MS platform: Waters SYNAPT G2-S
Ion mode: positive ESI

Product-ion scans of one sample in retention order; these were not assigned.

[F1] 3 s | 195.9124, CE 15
peak_mz    abundance
57.9832    503
73.9941    491
74.0958    728
94.1230    440
97.9463    423
103.0580   863
109.0739   474
111.1301   491
126.0121   390
135.8403   728
136.9164   999
137.0585   372
171.1664   576
180.9477   339

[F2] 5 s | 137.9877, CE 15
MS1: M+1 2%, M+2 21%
peak_mz    abundance
96.0786    999
97.1028    500
97.9619    611
98.9599    414

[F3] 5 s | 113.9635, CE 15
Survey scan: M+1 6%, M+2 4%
peak_mz    abundance
87.9530    999
88.7236    932

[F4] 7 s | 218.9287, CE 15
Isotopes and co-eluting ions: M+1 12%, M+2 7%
peak_mz    abundance
106.0661   520
118.9223   395
130.1562   333
130.9040   437
130.9243   479
132.9019   999
141.9449   541
143.9138   520
151.9231   415
160.8065   666
196.8634   583
198.2385   416
204.0907   624
216.0796   624

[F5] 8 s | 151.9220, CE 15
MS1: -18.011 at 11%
peak_mz    abundance
58.8658    881
67.9922    999
72.9364    999

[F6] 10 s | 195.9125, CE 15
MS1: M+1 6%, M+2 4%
peak_mz    abundance
75.9890    522
83.1059    726
90.8889    500
100.0866   772
107.0484   999
107.9720   541
108.0529   818
114.9786   454
123.0730   590
132.9203   954
136.0433   885
140.8223   431
167.8834   636
181.1762   885

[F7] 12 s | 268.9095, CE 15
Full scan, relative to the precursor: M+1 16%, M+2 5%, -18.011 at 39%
peak_mz    abundance
110.0736   400
128.8733   316
132.9038   516
133.9101   283
134.9177   350
153.8666   250
192.8712   316
210.8774   749
212.8670   999
228.8913   916
264.7937   266

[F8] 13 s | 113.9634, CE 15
peak_mz    abundance
106.3969   888
107.0224   999

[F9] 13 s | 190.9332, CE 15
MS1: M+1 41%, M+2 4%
peak_mz    abundance
105.0711   999
111.9663   960
116.9320   884
132.9041   730

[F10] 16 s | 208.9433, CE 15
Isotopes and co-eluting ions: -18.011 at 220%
peak_mz    abundance
72.0044    213
120.1231   175
132.9028   999
134.8922   181
138.9642   181
149.9066   359
150.9145   239
151.8987   117
156.9694   122
167.9142   223
167.9214   218
175.9153   122
191.0517   95
206.1240   80

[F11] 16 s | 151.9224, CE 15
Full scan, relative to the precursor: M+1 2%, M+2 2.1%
peak_mz    abundance
113.9621   999
113.9663   260

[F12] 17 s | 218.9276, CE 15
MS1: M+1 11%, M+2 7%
peak_mz    abundance
93.0424    473
112.9918   972
120.9164   447
130.9160   500
143.0772   762
149.9077   526
186.8897   999
209.8728   841

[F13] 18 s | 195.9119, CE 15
peak_mz    abundance
68.0666    770
68.9982    459
95.8993    999
106.8748   377
106.9529   524
114.1182   522
120.0319   672
141.1316   410
143.9421   999
154.0761   360
156.9629   393
165.0567   442
187.7972   786
192.8626   606

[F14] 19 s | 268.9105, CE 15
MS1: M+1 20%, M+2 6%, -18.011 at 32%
peak_mz    abundance
138.0171   448
143.9250   465
147.9968   586
171.8555   689
174.8762   603
189.7761   896
191.9379   672
192.8747   431
205.8867   448
208.8744   379
208.9273   500
210.8827   999
226.9257   413
244.8970   534

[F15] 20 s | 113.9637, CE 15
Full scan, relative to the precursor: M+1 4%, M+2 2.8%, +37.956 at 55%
peak_mz    abundance
105.2458   999

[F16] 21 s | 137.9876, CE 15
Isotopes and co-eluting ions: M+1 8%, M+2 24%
peak_mz    abundance
96.0782    999
98.9615    585

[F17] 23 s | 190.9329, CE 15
peak_mz    abundance
60.9105    342
94.1008    240
96.9556    190
107.0490   543
129.1362   443
132.9035   721
135.0423   226
135.0462   999
152.9018   240
153.9782   266
160.1205   367
169.0828   291
174.0635   253
179.0511   329

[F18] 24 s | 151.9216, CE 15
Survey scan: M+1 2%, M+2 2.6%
peak_mz    abundance
148.5624   999

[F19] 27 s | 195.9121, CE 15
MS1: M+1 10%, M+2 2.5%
peak_mz    abundance
57.9398    735
62.9097    999
75.0932    686
81.9503    710
82.9126    882
96.9606    637
97.0155    637
102.8893   735
118.9952   882
120.9533   588
122.9151   882
138.9708   858
170.2198   808
185.8680   759

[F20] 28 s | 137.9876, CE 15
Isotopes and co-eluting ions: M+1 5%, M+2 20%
peak_mz    abundance
57.9457    999

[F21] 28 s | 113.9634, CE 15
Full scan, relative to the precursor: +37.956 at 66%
peak_mz    abundance
72.9345    999

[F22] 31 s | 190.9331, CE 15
peak_mz    abundance
61.8943    999
90.9214    877
110.9432   999
128.8989   585
134.1063   463
134.9049   439
140.0022   634
149.1365   658
150.9097   487
165.8292   487
176.0543   487
176.9034   926
181.8622   487
184.1728   755

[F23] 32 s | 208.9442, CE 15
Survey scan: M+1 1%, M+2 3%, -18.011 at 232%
peak_mz    abundance
82.0643    271
132.9040   999
134.8942   340
140.9783   430
144.1142   260
146.8929   283
149.9084   491
150.9092   272
151.8709   260
167.9125   301
167.9175   428
173.0169   238
175.9182   249
179.0480   294

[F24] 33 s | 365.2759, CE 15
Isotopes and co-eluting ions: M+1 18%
peak_mz    abundance
112.1131   742
127.8885   714
160.0789   913
196.0690   685
204.8312   771
217.8661   714
247.8428   657
248.0524   657
248.8534   685
251.8495   657
284.8501   913
291.1335   999
316.7283   714
348.8579   771

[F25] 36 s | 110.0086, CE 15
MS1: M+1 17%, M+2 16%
peak_mz    abundance
84.0808    705
93.2420    999

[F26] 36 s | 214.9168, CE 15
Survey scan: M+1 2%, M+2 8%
peak_mz    abundance
80.9484    229
82.9642    214
84.9601    999
96.9270    343
98.9609    203
98.9760    310
108.9617   600
124.9398   494
126.9721   455
138.9730   490
140.9166   509
154.9680   400
182.9619   621
198.9397   226

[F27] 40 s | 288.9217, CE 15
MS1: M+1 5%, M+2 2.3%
peak_mz    abundance
164.9293   479
186.9115   999

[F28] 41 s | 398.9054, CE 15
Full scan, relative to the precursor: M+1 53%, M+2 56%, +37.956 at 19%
peak_mz    abundance
143.0118   38
164.0279   43
164.9298   999
186.9122   787
203.0441   41
214.0090   45
244.8705   261
246.2211   32
246.8672   68
282.8559   32
288.8600   353
306.8711   56
335.8736   39
382.1636   36

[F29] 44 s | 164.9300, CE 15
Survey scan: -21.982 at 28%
peak_mz    abundance
76.0176    614
123.0704   516
123.0918   840
124.0252   999
131.0285   873
162.1009   514

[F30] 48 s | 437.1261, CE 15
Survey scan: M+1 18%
peak_mz    abundance
72.0813    53
84.0435    58
84.0814    97
110.0708   81
119.0506   45
122.0687   46
133.0271   52
136.0748   75
152.0362   55
154.0641   49
229.1183   55
324.0816   43
377.1068   44
437.1277   999

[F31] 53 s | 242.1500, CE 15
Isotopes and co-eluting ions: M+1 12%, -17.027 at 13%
peak_mz    abundance
91.0540    708
110.0230   981
121.0480   872
136.0500   999
136.9311   618
138.0915   872
153.0566   636
154.0865   618
159.0742   999
165.0696   872
175.0471   781
182.0639   599
200.9419   781
218.9352   872

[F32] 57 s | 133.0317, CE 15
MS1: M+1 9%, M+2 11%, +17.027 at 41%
peak_mz    abundance
79.0536    250
91.0540    999
91.0730    195
91.1192    174
107.0486   206
107.0712   391
109.9212   152
117.0559   391
119.0487   380

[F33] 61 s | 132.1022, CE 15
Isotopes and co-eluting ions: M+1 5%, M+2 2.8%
peak_mz    abundance
129.0458   999

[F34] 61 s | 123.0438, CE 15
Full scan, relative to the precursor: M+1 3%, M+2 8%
peak_mz    abundance
80.0455    937
84.0112    999

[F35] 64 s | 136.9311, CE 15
peak_mz    abundance
83.9114    472
90.0448    971
92.0230    694
95.0437    555
98.9594    749
110.0345   611
115.8443   999
120.0172   611
135.0552   527

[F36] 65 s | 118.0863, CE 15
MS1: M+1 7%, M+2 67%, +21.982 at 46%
peak_mz    abundance
57.4681    561
98.8355    999
110.1252   524
118.0844   711

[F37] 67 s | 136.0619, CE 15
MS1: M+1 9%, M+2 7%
peak_mz    abundance
63.9273    431
73.1074    672
74.9466    930
77.0115    362
84.1089    672
95.0335    896
96.9618    517
101.9457   672
107.0496   480
114.0946   999
119.0337   744
119.0378   427
120.0690   947
121.8429   930

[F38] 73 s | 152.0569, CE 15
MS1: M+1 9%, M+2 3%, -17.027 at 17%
peak_mz    abundance
60.9674    428
72.9352    317
77.9367    349
95.0507    460
113.9642   285
118.9225   872
134.0438   460
135.0296   999
136.0156   317
152.0551   714

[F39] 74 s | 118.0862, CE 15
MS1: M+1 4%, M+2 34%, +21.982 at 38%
peak_mz    abundance
94.0279    999

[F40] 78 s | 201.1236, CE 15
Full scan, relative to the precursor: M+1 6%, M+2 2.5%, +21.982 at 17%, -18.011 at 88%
peak_mz    abundance
65.0723    885
71.9208    340
86.0948    677
118.0672   656
120.9558   431
122.9517   562
132.0442   340
133.0794   386
140.9518   403
143.9674   568
144.0464   999

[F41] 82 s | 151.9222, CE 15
peak_mz    abundance
55.0833    287
83.0579    271
108.0200   543
110.0369   252
113.9622   999

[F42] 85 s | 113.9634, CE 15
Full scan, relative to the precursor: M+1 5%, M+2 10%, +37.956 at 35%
peak_mz    abundance
114.0906   999

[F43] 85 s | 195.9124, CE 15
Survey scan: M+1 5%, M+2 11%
peak_mz    abundance
81.9977    298
108.0509   350
113.9654   245
118.9192   333
120.9508   368
133.9917   263
136.9328   999
138.9511   263
138.9609   368
148.0840   508
151.0332   368
158.9614   631
172.8871   298
193.8290   386

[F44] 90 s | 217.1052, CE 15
peak_mz    abundance
102.9250   212
118.9201   493
119.9712   157
132.0699   322
136.9295   999
138.9636   144
144.0907   130
148.9082   246
148.9837   308
152.9053   198
162.0154   280
166.0314   137
174.1036   274
200.0002   356

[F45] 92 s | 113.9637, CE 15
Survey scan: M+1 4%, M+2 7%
peak_mz    abundance
53.0531    682
53.9872    495
66.9128    999
90.8990    849

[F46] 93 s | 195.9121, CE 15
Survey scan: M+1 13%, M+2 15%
peak_mz    abundance
56.9627    265
69.0250    263
95.0264    460
96.0569    780
102.8706   195
102.9360   655
116.9301   251
118.9201   999
120.9544   237
124.0738   516
136.9311   265
153.9073   368
153.9119   412

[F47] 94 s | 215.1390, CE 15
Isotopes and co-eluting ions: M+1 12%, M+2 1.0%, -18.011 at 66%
peak_mz    abundance
57.9229    186
70.0636    221
96.9371    302
118.9227   999
124.0384   197
132.9046   195
136.0217   302
155.1620   349
161.0980   360
164.0375   197
174.0535   337
187.9921   279
193.9873   279
195.1032   337

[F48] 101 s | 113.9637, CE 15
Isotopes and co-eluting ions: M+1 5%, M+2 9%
peak_mz    abundance
89.0397    999

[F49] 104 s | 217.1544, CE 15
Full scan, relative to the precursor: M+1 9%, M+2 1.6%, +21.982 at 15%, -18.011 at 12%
peak_mz    abundance
72.0793    999
73.0850    346
83.0621    423
106.0668   539
108.0811   251
112.0759   321
115.0541   382
136.9309   578
156.0852   423
156.9760   385
158.9592   270
171.0435   308
190.0935   295
206.8035   359

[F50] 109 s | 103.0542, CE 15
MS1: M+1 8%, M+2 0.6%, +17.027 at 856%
peak_mz    abundance
102.3514   999
103.0544   231

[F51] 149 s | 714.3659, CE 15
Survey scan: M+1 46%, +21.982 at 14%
peak_mz    abundance
70.0657    999
72.0819    729
120.0796   641
211.1451   544
261.0807   507
302.0984   551
341.3123   514
369.0912   507
433.2105   537
442.6737   507
457.2596   607
613.8055   656
621.1838   656
670.9698   678

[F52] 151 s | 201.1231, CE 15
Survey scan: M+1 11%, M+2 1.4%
peak_mz    abundance
77.9768    671
80.0071    655
97.0359    534
105.1361   999
105.9340   944
117.0576   657
130.0626   903
130.9025   780
131.1300   766
138.0731   657
169.9475   753
170.9516   684
180.9962   657
194.8548   534

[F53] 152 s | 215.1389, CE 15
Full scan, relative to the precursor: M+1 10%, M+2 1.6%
peak_mz    abundance
96.9603    354
101.1191   666
108.0469   853
118.9189   410
119.0618   541
121.0659   520
133.9268   458
139.0498   999
142.0550   437
144.0796   416
155.0885   479
167.0625   354
172.0529   520
186.0878   791

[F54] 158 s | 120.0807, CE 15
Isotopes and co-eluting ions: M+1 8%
peak_mz    abundance
93.0678    999

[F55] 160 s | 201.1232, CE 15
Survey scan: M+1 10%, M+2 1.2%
peak_mz    abundance
89.9391    535
94.0606    678
115.9645   535
118.0403   999
118.0625   999
126.9847   678
147.0525   714
147.0891   535
147.1157   820
157.0982   500
166.0656   535

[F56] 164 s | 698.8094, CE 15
peak_mz    abundance
70.0651    544
84.0440    619
86.0964    508
157.1329   999
197.1276   529
199.1044   753
221.1291   782
295.1288   507
315.1696   910
334.1714   529
343.1591   574
606.7526   972
608.2938   515
656.7853   529

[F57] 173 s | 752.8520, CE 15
peak_mz    abundance
129.1054   309
141.0657   368
158.0913   427
235.1159   409
258.0922   523
299.1141   333
317.1265   999
342.3069   357
552.1740   309
583.2681   323
678.8096   387
736.5342   414
744.3894   964
752.8568   382

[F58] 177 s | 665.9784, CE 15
peak_mz    abundance
84.0439    505
86.0958    729
120.0807   408
144.0027   500
155.0841   477
188.0720   525
209.0413   488
274.1055   505
487.1967   396
498.7346   999
520.9545   390
574.4002   419
582.2431   390
654.6047   528

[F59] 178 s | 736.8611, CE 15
peak_mz    abundance
88.0388    608
120.0789   956
136.0746   678
148.0782   634
159.0932   599
184.0727   547
229.1541   695
231.1126   643
244.1291   999
352.1357   599
412.2520   539
476.2264   608
722.2653   634
730.3907   565

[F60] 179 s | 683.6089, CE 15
peak_mz    abundance
84.0445    730
86.0988    626
159.0904   650
172.0782   730
183.1503   922
201.1253   797
217.0829   749
395.1920   624
469.9273   807
523.4453   653
564.1628   701
581.2772   634
660.6130   999
672.5729   634
